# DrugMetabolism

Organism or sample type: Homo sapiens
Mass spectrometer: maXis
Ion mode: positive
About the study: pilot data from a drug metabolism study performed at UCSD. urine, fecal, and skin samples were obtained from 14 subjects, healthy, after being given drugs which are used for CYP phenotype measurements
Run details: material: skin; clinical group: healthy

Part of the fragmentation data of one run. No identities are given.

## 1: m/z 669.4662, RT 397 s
high (> 33 %): 669.4647
low (≤ 8 %): 365.1319, 667.5468, 667.4821, 666.9832, 381.1726, 243.1742, 195.8053, 325.2038, 667.4036, 175.1312, 426.6549, 412.6921, 273.1772, 666.4500, 115.0690, 197.1092, 289.2322, 334.7932, 326.2427, 665.5531, 108.0802, 330.7462, 388.2713, 171.0355, 206.1394, 351.1786, 397.2712

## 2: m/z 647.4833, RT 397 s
high (> 33 %): 337.1059
mid (8–33 %): 117.0871, 173.1516, 175.1328, 338.1066
low (≤ 8 %): 115.1061, 115.0715, 101.0920, 233.1726, 203.1569, 99.0727, 97.0972, 349.2589, 118.0903, 146.1093, 645.4948, 185.1779, 553.8776, 645.4464, 116.1117, 174.1549, 211.0891, 320.1786

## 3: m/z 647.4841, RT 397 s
high (> 33 %): 337.1043
mid (8–33 %): 117.0874, 175.1313, 115.1091, 173.1539, 233.1703, 338.1129
low (≤ 8 %): 231.1940, 115.0741, 644.5195, 145.1186, 174.1396, 349.2579

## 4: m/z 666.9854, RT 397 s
high (> 33 %): 607.3935, 439.2008, 663.4615, 117.0876, 552.3302, 608.3964, 337.1014, 99.0750, 496.2698, 137.1041, 365.1428, 101.0902, 665.4327, 383.1453, 664.4843, 173.1524, 495.2697, 663.5430, 347.2806, 664.9953, 409.2603
mid (8–33 %): 605.6091, 196.1423, 243.1804, 551.3196, 185.1389, 224.1691, 664.5449

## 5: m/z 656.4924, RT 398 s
high (> 33 %): 173.1503, 214.1548, 115.1084, 337.1071, 185.1329, 117.0849, 338.1121, 339.1106
mid (8–33 %): 243.1735, 231.1894, 429.2813, 81.0317, 656.5009, 174.1559, 372.2333, 255.1525, 654.9470, 355.0037, 397.3927, 272.1940, 289.2314, 293.1888, 443.7741, 145.0941, 371.2409, 485.3443, 630.9902, 279.1448

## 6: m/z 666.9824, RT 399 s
high (> 33 %): 607.3913, 664.4560, 665.4774, 552.3231, 175.1315, 496.2677, 117.0857, 495.2671, 608.3895, 243.1749, 365.1315, 663.4571, 87.0388, 665.4373, 440.2049, 551.2913, 325.1994
mid (8–33 %): 337.1024, 551.3323, 249.9130, 439.2044, 115.0730, 663.5131, 418.2466, 267.1529, 173.1541, 258.9443, 301.2153

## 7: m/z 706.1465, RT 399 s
high (> 33 %): 365.1353
mid (8–33 %): 366.1428, 706.1560
low (≤ 8 %): 117.0889, 232.1104, 247.8303, 703.5589, 337.1066, 349.2643, 438.2094, 703.5019, 704.5115, 149.0362, 703.4324, 124.0818, 693.5797, 166.1311, 213.1233, 224.1658, 703.8193, 702.4880, 702.6075, 657.4174, 167.1305, 248.1374, 333.2462, 171.1049, 175.1519

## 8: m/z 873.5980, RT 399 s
high (> 33 %): 873.6044
mid (8–33 %): 871.1132, 872.0894, 563.3884, 410.7776, 824.5624, 820.1144
low (≤ 8 %): 871.5994, 217.1024, 226.0046, 582.4009, 257.2460, 869.6785, 117.0838, 379.1783, 505.3326, 776.1711, 395.2023, 157.1142, 267.1784, 870.1500, 397.2497, 616.8554, 824.2847, 365.2042, 589.3726, 822.2416, 302.2080

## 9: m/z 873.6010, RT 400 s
high (> 33 %): 873.6038
low (≤ 8 %): 99.0628, 101.0899, 871.6147, 155.1012, 117.0859, 856.6534, 822.9053, 870.6166, 335.0588, 157.1016, 325.2237, 519.3084, 337.1043, 450.2873, 822.2368, 871.1319, 231.0401, 563.4173, 848.0031, 313.2052, 353.1343, 870.9323, 378.2885, 492.9686, 621.4581, 807.0455, 870.6756

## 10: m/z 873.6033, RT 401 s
high (> 33 %): 873.6006
low (≤ 8 %): 871.1228, 871.6122, 447.3010, 117.0859, 186.1216, 283.2605, 561.3742, 157.1215, 468.8051, 870.1076, 525.3461, 822.9324, 217.1105, 563.3929, 323.0739, 559.4605, 173.1182, 133.9699, 871.5271, 331.2218, 778.4844, 481.4079, 533.4271, 864.5745, 224.1678, 870.5945, 383.2597

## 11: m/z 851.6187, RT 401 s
high (> 33 %): 175.1317, 157.1202, 233.1726, 115.0728, 204.1529
mid (8–33 %): 101.0912, 291.2211, 137.1024, 496.3104, 372.1053, 349.2586, 117.0835, 309.2262, 87.0382, 662.4567, 847.6165, 108.0791, 291.7178, 737.4907, 349.7633, 234.1742, 407.2278, 834.5563, 787.0487, 242.1799, 224.1710, 371.1179, 425.3166

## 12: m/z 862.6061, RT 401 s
high (> 33 %): 859.0779, 273.1832, 302.2071, 858.5714, 117.0862, 215.1426, 737.5010, 244.1622, 859.5903, 186.1217
mid (8–33 %): 175.1307, 447.3066, 445.2694, 505.3398, 860.9304, 621.4233, 561.3646, 563.3813, 738.5134, 243.1590, 157.1235, 389.2505, 101.0904, 860.0672, 233.1751, 157.1073, 115.0720, 289.2005

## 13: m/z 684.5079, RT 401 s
high (> 33 %): 117.0862, 175.1292, 366.1421
mid (8–33 %): 233.1788, 108.0824, 365.1320, 337.1060, 367.1399, 349.2563, 137.1001, 173.1178, 200.9991, 522.7448, 99.0872, 101.1018, 200.0738, 234.1050, 666.6255, 596.0172, 636.7386, 682.5881, 228.2026, 338.1081, 384.0229, 425.3229, 671.5803
low (≤ 8 %): 291.7215, 350.9107

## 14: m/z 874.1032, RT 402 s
high (> 33 %): 874.1036
mid (8–33 %): 872.5927, 871.6258
low (≤ 8 %): 117.0882, 872.1224, 871.1138, 870.5995, 215.1438, 871.2442, 853.5838, 447.3151, 807.7128, 331.2072, 101.0969, 157.1178, 247.8324, 505.3358, 870.7631, 871.3146, 871.5733, 872.4595, 233.1664, 302.1889, 373.2309, 604.4517, 229.1801, 244.1616, 342.9255

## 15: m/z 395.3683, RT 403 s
high (> 33 %): 395.3704
mid (8–33 %): 159.1160, 337.1077, 393.2101, 133.0999, 145.1023, 338.1158, 161.1272, 81.0627, 393.2509
low (≤ 8 %): 241.1956, 149.1320, 242.2146, 107.0837, 213.1620, 376.9790, 393.3403, 147.1125, 231.2127, 111.1132, 165.1626, 131.0860, 299.1556, 288.0569, 201.1629, 325.2811, 115.9583, 189.1567

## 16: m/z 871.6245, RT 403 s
high (> 33 %): 871.6257, 389.2508, 115.0705, 331.2318, 621.4083, 447.2954, 503.3119, 525.3499, 622.4348, 505.3587, 679.4570, 175.1341
mid (8–33 %): 157.1201, 344.9111, 313.1923, 870.1239, 167.0746, 177.1222, 101.0931, 338.0918, 793.8704, 855.6130, 156.0941, 169.1002, 556.4038, 619.4076, 197.1109, 215.1324

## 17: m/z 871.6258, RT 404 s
high (> 33 %): 871.6306, 505.3492, 389.2563
mid (8–33 %): 679.4587, 99.0770, 738.4990, 621.4204, 681.4597, 175.1308, 215.1434, 159.1343, 302.2049, 795.5662, 206.1237, 87.0394, 303.2207, 383.2646, 325.2208, 437.2068, 632.9303, 853.5871, 447.3041, 825.0244, 209.1543, 777.5421, 867.6833, 869.7874, 157.1022

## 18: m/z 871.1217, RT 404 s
high (> 33 %): 871.1276, 447.2918, 621.4243, 679.4584, 389.2488, 795.6149, 215.1413, 264.1867
mid (8–33 %): 862.5803, 186.1199, 505.3440, 738.5029, 545.3682, 279.1805, 869.1595, 117.0889, 215.1643, 230.7994, 389.3359, 337.1415, 212.7876, 533.8735, 853.5886, 842.8693, 852.7703, 868.6425, 867.2427, 409.1509

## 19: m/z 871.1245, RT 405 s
high (> 33 %): 871.1227, 186.1228, 621.4219, 737.5003
mid (8–33 %): 795.5338, 302.2073, 670.4586, 389.2741, 563.3675, 360.2527, 244.1646, 622.4388, 795.5684, 679.4465, 117.0866, 159.1355, 265.1844, 354.0515, 357.7779, 447.2928, 629.9344, 845.6708, 115.0688, 157.1330, 467.1944, 824.1173, 681.4780, 738.4926

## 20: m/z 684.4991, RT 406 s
high (> 33 %): 117.0860, 175.1307, 233.1749, 166.1256, 108.0826, 137.1020, 366.1416, 87.0415
mid (8–33 %): 681.5629, 365.1375, 339.1090, 291.2120, 99.0740, 338.1000, 347.2433, 483.3605, 231.2015, 185.1362, 367.1416, 368.1471, 214.1535, 186.1213, 115.0740, 173.1497, 118.0999, 589.5435, 667.8353, 121.0643

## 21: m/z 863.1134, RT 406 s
high (> 33 %): 186.1227, 302.2085, 273.1874, 215.1463, 447.2945, 679.4615, 331.2306, 621.4162, 244.1640, 175.1321, 157.1005, 389.2545, 233.1733, 117.0880, 101.0918, 563.3815, 737.4988, 99.0761, 861.5941, 115.0710
mid (8–33 %): 505.3319, 360.2463, 859.0701, 859.5773, 795.5432, 418.2931, 853.5830, 264.1773

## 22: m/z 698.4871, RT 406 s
high (> 33 %): 698.4863
mid (8–33 %): 247.8320, 267.1823, 696.0084, 525.8463
low (≤ 8 %): 496.3212, 264.1955, 438.2878, 233.1740, 380.2384, 696.4539, 155.0794, 545.3604, 467.8400, 554.3726, 696.5376, 325.2435, 248.1676, 695.5930, 185.1326, 255.1586, 309.2288, 203.0892, 306.2010, 564.3809, 157.0978, 525.3542, 583.8891

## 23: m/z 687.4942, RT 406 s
high (> 33 %): 117.0880, 175.1325, 233.1770, 108.0818, 99.0755
mid (8–33 %): 214.1552, 115.0708, 173.1489, 685.4404, 137.1036, 157.1195, 243.1769, 185.1303, 166.1311, 87.0410, 337.1052, 101.0890, 291.2151, 115.1098, 118.0905, 301.2155, 272.1972, 234.1789, 425.3098, 81.0239, 309.2796, 483.3500, 330.2380

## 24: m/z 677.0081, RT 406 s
high (> 33 %): 365.1358, 337.1040
mid (8–33 %): 366.1381
low (≤ 8 %): 338.1075, 115.1065, 173.1512, 117.0888, 175.1295, 231.1946

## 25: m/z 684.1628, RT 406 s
high (> 33 %): 117.0863, 175.1326, 233.1745, 108.0809, 365.1290, 681.5540, 367.1384
mid (8–33 %): 166.1259, 204.1543, 115.1089, 291.2163, 115.0716, 337.1136, 118.0915, 366.1505, 338.1061, 195.1456, 425.3033, 173.1507, 484.3534, 87.0385, 173.1176, 137.1026, 101.0921, 407.2961, 682.5667, 680.5495, 99.0753

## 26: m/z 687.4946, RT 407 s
high (> 33 %): 117.0873, 175.1320, 108.0816, 233.1762, 115.0716, 173.1494, 214.1533, 137.1042
mid (8–33 %): 685.4404, 166.1277, 81.0265, 87.0390, 115.1083, 99.0756, 195.1491, 243.1759, 272.1978, 231.1918, 185.1347, 291.2152, 349.2618, 101.0911, 224.1685, 186.1226, 159.1353, 262.1967, 337.1093, 273.1848

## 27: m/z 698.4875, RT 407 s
high (> 33 %): 698.4879
mid (8–33 %): 525.8499
low (≤ 8 %): 696.5109, 438.2881, 351.2253, 467.3121, 108.0803, 313.2006, 173.1552, 248.1590, 496.3252, 342.2198, 380.2551, 267.1326, 185.1586, 117.0876, 357.1093, 679.4971, 287.1913, 187.1226, 206.1301, 247.8353, 564.3745, 603.9171, 696.0108, 82.0335, 159.1290, 600.7542

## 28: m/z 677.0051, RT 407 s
high (> 33 %): 365.1362, 337.1046
mid (8–33 %): 366.1411
low (≤ 8 %): 175.1316, 338.1127, 117.0872, 173.1534, 101.0911, 115.1095, 291.2170, 233.1759, 604.7054, 366.1006

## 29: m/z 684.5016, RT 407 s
high (> 33 %): 117.0870, 175.1322, 108.0814, 233.1706, 115.0703, 185.1315, 214.1545
mid (8–33 %): 137.1056, 115.1043, 681.5668, 157.1200, 243.1761, 338.1101, 366.1373, 365.1340, 291.2175, 87.0393, 367.1404, 487.3272, 407.2947, 173.1539, 232.2060, 177.1372, 231.1913, 138.1069, 173.1232, 337.1122, 426.3414

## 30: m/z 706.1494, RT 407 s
high (> 33 %): 365.1362, 706.1489
mid (8–33 %): 366.1430, 175.1317
low (≤ 8 %): 99.0760, 389.1926, 387.2242, 283.2624, 305.8773, 101.0917, 137.1068, 357.1971, 117.0881, 363.9082, 290.8419, 331.2027, 621.4100, 166.1245, 197.1106, 203.0854, 337.1279, 215.1494, 438.7890, 202.0910, 291.2269, 465.7929, 669.3521, 703.6222

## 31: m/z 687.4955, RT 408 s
high (> 33 %): 175.1310, 117.0874, 214.1542, 137.1048, 233.1750, 173.1506, 108.0813, 115.0715, 166.1258, 185.1309, 115.1080
mid (8–33 %): 157.1216, 81.0255, 685.4341, 243.1772, 195.1466, 99.0753, 291.2183, 272.1936, 204.1555, 349.2578, 176.1352, 186.1229, 231.1940, 685.4977, 101.0924, 407.3077, 87.0392

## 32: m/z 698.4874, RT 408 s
high (> 33 %): 698.4876
mid (8–33 %): 696.5062
low (≤ 8 %): 409.2671, 438.2940, 273.1832, 247.8288, 496.3297, 137.1046, 302.2064, 215.1441, 248.1626, 670.4501, 696.0065, 525.3589, 554.3712, 429.2746, 621.4102, 99.0740, 505.3176, 695.5852, 505.3486, 117.0858, 157.1030, 186.1190, 233.1707, 458.8013, 467.8090, 175.1256

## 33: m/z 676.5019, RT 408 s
high (> 33 %): 365.1361, 337.1058
mid (8–33 %): 117.0877, 366.1403, 173.1526, 338.1120
low (≤ 8 %): 175.1277, 115.1094, 234.1839, 118.0899, 176.1303, 233.1799, 215.1720, 259.1663, 291.2311

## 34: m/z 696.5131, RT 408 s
high (> 33 %): 247.8291, 215.1448, 409.2670, 525.3509, 273.1864, 410.2661, 243.1773, 438.3220, 301.2113, 583.3947, 157.1246, 693.4573, 467.3106, 81.0277, 117.0913, 159.1365, 337.1035, 389.2487, 115.0739, 496.3254, 506.3498, 235.1530
mid (8–33 %): 287.1360, 693.5566, 387.2473, 342.2186, 545.8767, 272.2012

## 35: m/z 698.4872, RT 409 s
high (> 33 %): 698.4888
mid (8–33 %): 696.5128, 438.2896
low (≤ 8 %): 267.1776, 696.0079, 215.1415, 496.3307, 247.8296, 447.2980, 363.9106, 409.2712, 439.2923, 467.3112, 325.2256, 467.8091, 175.1287, 487.3322, 337.1014, 305.8698, 99.0757, 383.2598, 115.1056, 381.1895, 696.4624, 173.1529, 286.8578, 214.1541, 524.3432

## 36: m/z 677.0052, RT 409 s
high (> 33 %): 365.1360, 337.1054
mid (8–33 %): 366.1373, 117.0870, 175.1320
low (≤ 8 %): 115.1079, 338.1141, 233.1762, 367.1374, 349.2585, 101.0888

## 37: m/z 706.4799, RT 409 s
high (> 33 %): 365.1374, 706.4821
mid (8–33 %): 366.1360
low (≤ 8 %): 193.7704, 233.1767, 175.1342, 305.8774, 194.1047, 292.1707, 117.0894, 367.1419, 251.1842, 227.2030, 704.3548, 286.8638, 563.3824, 704.4625, 383.2528, 679.4790, 207.0203, 390.2632, 704.9371, 174.1453, 196.1508, 621.3986, 467.2935, 539.2809, 704.6743

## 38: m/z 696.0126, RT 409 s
high (> 33 %): 438.7878, 487.3231, 215.1450, 175.1326, 81.0286, 214.1539, 117.0829, 380.2467, 525.3405, 137.1092, 185.1317, 186.1261, 467.8145, 496.8363, 525.8563, 342.2202, 409.2658, 87.0381, 438.2870, 693.5808, 467.3020, 679.4557, 574.3966, 640.4317, 173.1518, 351.2235, 115.9587, 343.2295

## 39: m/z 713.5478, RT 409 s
high (> 33 %): 713.5549
mid (8–33 %): 117.0877, 175.1271, 505.3466, 710.4625, 289.1980, 273.1950
low (≤ 8 %): 709.6003, 359.2686, 711.1164, 159.1333, 207.1259, 215.8149, 349.2660, 441.1690, 451.9950, 696.2767, 710.8130, 564.3943, 255.1563, 544.8588, 591.3820, 101.0933, 99.0737, 252.0696, 365.1291, 426.3122, 543.2954

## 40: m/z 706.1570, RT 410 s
high (> 33 %): 365.1365, 706.1506
mid (8–33 %): 366.1384, 175.1330
low (≤ 8 %): 117.0839, 215.1414, 322.2138, 201.0011, 704.4840, 115.0695, 409.2651, 447.3143, 166.1300, 317.8923, 186.1267, 231.1958, 328.6912, 554.4053, 249.0540, 328.1595, 702.5390, 233.1628, 576.3844, 603.3981, 109.0854, 273.1932, 290.8362, 302.1995

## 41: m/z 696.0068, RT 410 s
high (> 33 %): 438.2829, 233.1743, 380.2581, 447.2946, 157.1003, 525.3477, 216.1534, 693.6299, 391.2612, 468.3087, 563.3790, 553.3700, 344.9058, 400.7628, 692.5005, 117.0918, 267.1697, 429.2775, 279.8183, 338.0891, 654.8329, 163.0573, 175.1288, 378.2660, 693.4825
mid (8–33 %): 167.1306, 398.7756, 186.1214

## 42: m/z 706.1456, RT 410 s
high (> 33 %): 365.1354, 706.1515
mid (8–33 %): 366.1375, 175.1301, 117.0856
low (≤ 8 %): 286.8589, 233.1729, 291.1572, 337.0975, 704.5020, 703.3992, 305.8715, 101.0931, 87.0426, 173.1459, 227.2006, 283.2610, 438.2787, 157.1200, 496.3180, 505.3460, 302.2135, 357.2038, 671.3823, 99.0754, 322.2130, 612.9351, 204.1623

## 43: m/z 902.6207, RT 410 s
high (> 33 %): 902.6193
mid (8–33 %): 900.6518, 899.1244, 900.1552
low (≤ 8 %): 679.4478, 481.2292, 217.1208, 278.2177, 186.1210, 215.1500, 421.1931, 813.5540, 173.0908, 271.0459, 527.3621, 559.4960, 824.5037, 888.0442, 253.1845, 360.7545, 680.5022, 777.6650, 899.6265, 345.1776, 357.0778, 522.2484, 600.7656, 853.5937

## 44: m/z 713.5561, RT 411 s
high (> 33 %): 713.5527
mid (8–33 %): 233.1715, 711.5587, 710.1207, 710.4766, 679.4791, 87.0388, 157.1021, 331.2303, 505.3383, 487.3188, 710.8051, 124.0828, 273.1900, 101.0914, 506.3270, 204.0880, 447.2992, 79.0597, 678.7765, 710.5179, 117.0889, 711.2455, 200.9922, 159.1353, 347.1372, 348.2043, 134.0897

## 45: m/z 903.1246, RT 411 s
high (> 33 %): 903.1213, 901.6134
mid (8–33 %): 621.4207, 117.0934, 737.5078, 900.6425, 900.1588, 273.1867, 899.6351, 447.2875
low (≤ 8 %): 358.0999, 513.3644, 687.3542, 773.8919, 290.1557, 900.7297, 793.5319, 901.1456, 246.1305, 402.1586, 557.1939, 233.1766, 625.8837, 406.9763, 490.5465, 258.1685, 535.0647, 621.3517

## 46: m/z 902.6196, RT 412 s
high (> 33 %): 902.6187
mid (8–33 %): 900.6367, 900.1456
low (≤ 8 %): 899.6600, 899.1470, 233.1722, 117.0886, 795.5578, 456.8227, 621.4022, 785.5367, 900.3658, 524.4454, 888.4601, 899.7498, 549.4069, 663.4366, 737.5032, 331.2409, 522.4638, 600.8551, 217.1039, 528.8763, 157.1175, 189.0211, 365.0279, 541.5683, 881.9496

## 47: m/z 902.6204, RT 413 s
high (> 33 %): 902.6227
mid (8–33 %): 900.1409
low (≤ 8 %): 900.6442, 215.1410, 99.0779, 117.0907, 737.5129, 273.1883, 900.5770, 901.0934, 175.1276, 853.5734, 295.1581, 563.3726, 899.4146, 900.3148, 900.9451, 313.7238, 832.1091, 899.6377, 83.0806, 178.1178, 409.3298, 793.5280, 423.3618, 510.4677, 749.7747, 785.6261

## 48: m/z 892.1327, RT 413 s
high (> 33 %): 888.0953, 888.6013, 186.1229, 244.1667, 505.3387, 157.1234, 175.1316, 737.5008
mid (8–33 %): 389.2620, 302.2066, 887.6025, 215.1413, 117.0872, 206.1351, 99.0757, 101.0907, 447.2912, 115.0713, 853.5782, 233.1676, 889.1019, 273.1831, 621.4229, 619.4145, 888.6532, 795.5525, 185.1167, 330.2134

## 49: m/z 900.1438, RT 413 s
high (> 33 %): 900.1516, 233.1767, 563.3796, 206.1414, 331.7236, 81.0255, 273.1836, 621.4123, 853.5726, 367.2246, 594.9747, 389.2619, 679.4509, 551.5300, 850.9434, 897.7000, 100.0787, 236.1682, 738.4960, 447.2839, 505.3368, 851.8810, 186.1236, 274.0484
mid (8–33 %): 197.1171, 448.2334, 814.2605, 883.6285

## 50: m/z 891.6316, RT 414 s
high (> 33 %): 244.1660, 186.1223, 888.5997, 273.1852, 888.0956, 887.6053, 117.0868, 233.1756, 302.2043, 175.1328, 331.2294, 505.3319, 101.0917, 679.4600, 99.0749, 215.1435, 737.5134
mid (8–33 %): 621.4214, 159.1347, 853.5916, 157.1171, 115.0708, 235.1585, 389.2529, 889.1130, 735.4951, 185.1152, 447.2882

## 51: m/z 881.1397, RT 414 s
high (> 33 %): 175.1310, 233.1740, 117.0876, 108.0831, 204.1495, 159.1352, 349.2564, 115.0700, 195.1492, 217.1051, 157.1188
mid (8–33 %): 291.2173, 224.1688, 166.1247, 137.0993, 101.0934, 99.0779, 232.1173, 300.7274, 262.1941, 416.2975, 425.3127, 600.4519, 320.2391, 839.0198, 407.2881, 483.3586, 742.4256
